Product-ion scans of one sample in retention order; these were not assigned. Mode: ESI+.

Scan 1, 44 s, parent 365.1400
m/z	height
140.068	92
167.070	1000
168.074	146
231.031	31
365.136	613

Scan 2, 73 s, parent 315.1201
m/z	height
105.034	155
149.060	1000
150.063	101

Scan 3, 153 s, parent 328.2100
m/z	height
59.050	523
71.049	553
81.070	479
85.065	383
89.060	536
93.070	498
95.049	357
95.086	710
97.065	332
99.044	1000
99.081	335
105.070	361
107.086	802
109.065	443
109.101	401
111.081	345
119.086	339
121.101	474
123.081	789
125.060	347
125.096	882
127.075	362
127.112	828
133.101	339
135.081	330
137.096	373
149.096	348
155.107	819
165.128	333
183.102	581
189.127	515
193.159	360
211.169	417
275.200	583
293.211	510
328.212	396

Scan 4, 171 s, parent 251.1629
m/z	height
59.050	39
67.055	41
69.070	36
79.054	39
81.070	78
85.065	42
91.054	35
93.070	81
95.049	54
95.086	80
99.044	60
99.081	41
104.107	75
105.070	58
107.086	80
109.065	59
109.101	42
119.086	48
121.101	40
123.081	71
125.096	47
131.086	45
133.101	52
135.081	50
145.101	62
147.117	66
163.113	32
173.096	34
173.133	34
175.112	33
187.148	32
191.107	59
205.158	43
233.118	49
233.153	106
251.162	1000

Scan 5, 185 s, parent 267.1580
m/z	height
67.055	46
71.050	52
71.086	87
81.070	81
83.049	48
85.065	58
93.070	75
95.049	61
95.086	99
97.065	46
99.044	87
99.081	115
105.070	45
107.086	81
109.028	74
109.065	64
109.101	51
111.081	54
119.086	61
121.101	112
123.080	57
125.096	80
133.101	74
135.117	45
143.107	71
149.096	61
151.112	52
173.096	78
189.128	45
207.138	58
208.106	47
209.118	97
231.138	110
249.148	105
249.185	102
267.157	1000

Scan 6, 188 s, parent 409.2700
m/z	height
71.050	400
81.070	508
85.065	568
89.060	416
93.070	389
95.049	334
95.086	648
97.065	351
97.101	312
99.044	818
99.081	358
107.086	667
109.065	516
109.101	549
111.081	387
119.086	435
121.101	385
123.081	531
125.096	723
127.076	324
127.112	384
133.101	358
135.081	340
137.096	437
143.107	312
151.112	305
153.091	328
165.091	306
205.123	358
229.075	1000
247.086	390
267.091	472
285.101	495
335.220	342
369.194	351
387.206	340

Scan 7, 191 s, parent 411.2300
m/z	height
71.050	55
81.070	68
83.050	58
85.065	91
93.070	79
95.049	53
95.086	73
97.065	46
97.101	60
99.044	120
99.081	45
107.086	90
109.065	71
109.101	74
119.086	59
121.101	92
123.081	83
125.096	140
127.076	67
127.112	93
135.081	49
145.101	44
147.117	46
149.096	59
153.091	53
155.107	52
163.112	46
165.091	45
167.107	88
183.101	45
205.123	50
227.127	46
240.160	115
283.152	73
297.131	104
411.235	1000

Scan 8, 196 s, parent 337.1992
m/z	height
67.055	42
69.070	38
71.050	44
71.086	39
81.070	66
85.065	51
93.070	70
95.049	41
95.086	77
97.065	49
99.044	39
99.081	53
107.086	87
109.065	76
109.101	66
111.081	34
113.060	47
119.086	47
121.101	39
123.081	60
125.096	94
131.086	39
133.101	54
135.081	41
137.060	68
149.060	64
149.097	51
151.112	43
153.091	41
167.107	48
197.154	97
291.195	48
301.180	51
319.190	60
319.226	58
337.199	1000

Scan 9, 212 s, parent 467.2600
m/z	height
57.070	47
69.070	59
71.049	49
71.086	54
81.070	89
83.086	60
89.060	92
93.070	63
95.049	53
95.086	114
97.101	49
99.044	80
99.081	56
103.039	51
105.070	41
107.086	69
109.065	64
109.101	73
111.081	42
119.086	56
121.101	79
123.081	60
125.096	78
133.086	51
133.101	51
135.080	41
135.117	46
137.096	43
140.068	72
147.117	44
149.096	49
163.112	49
201.148	50
223.132	70
279.156	43
467.260	1000

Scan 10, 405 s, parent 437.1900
m/z	height
64.978	34
71.086	33
89.060	67
128.840	25
133.086	43
233.023	31
239.122	27
239.148	50
437.190	1000

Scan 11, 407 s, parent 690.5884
m/z	height
51.976	357
57.034	350
57.071	475
59.050	1000
101.064	372
108.077	452
124.037	512
420.883	489
646.483	561

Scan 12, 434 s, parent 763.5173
m/z	height
59.061	345
60.045	100
101.071	1000
102.074	33

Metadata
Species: Homo sapiens
Mass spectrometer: Q Exactive
Run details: extract: ethanol-water (9:1); method: C18 reverse phase, positive ESI, Q Exactive; time: day 1; material: feces
Repository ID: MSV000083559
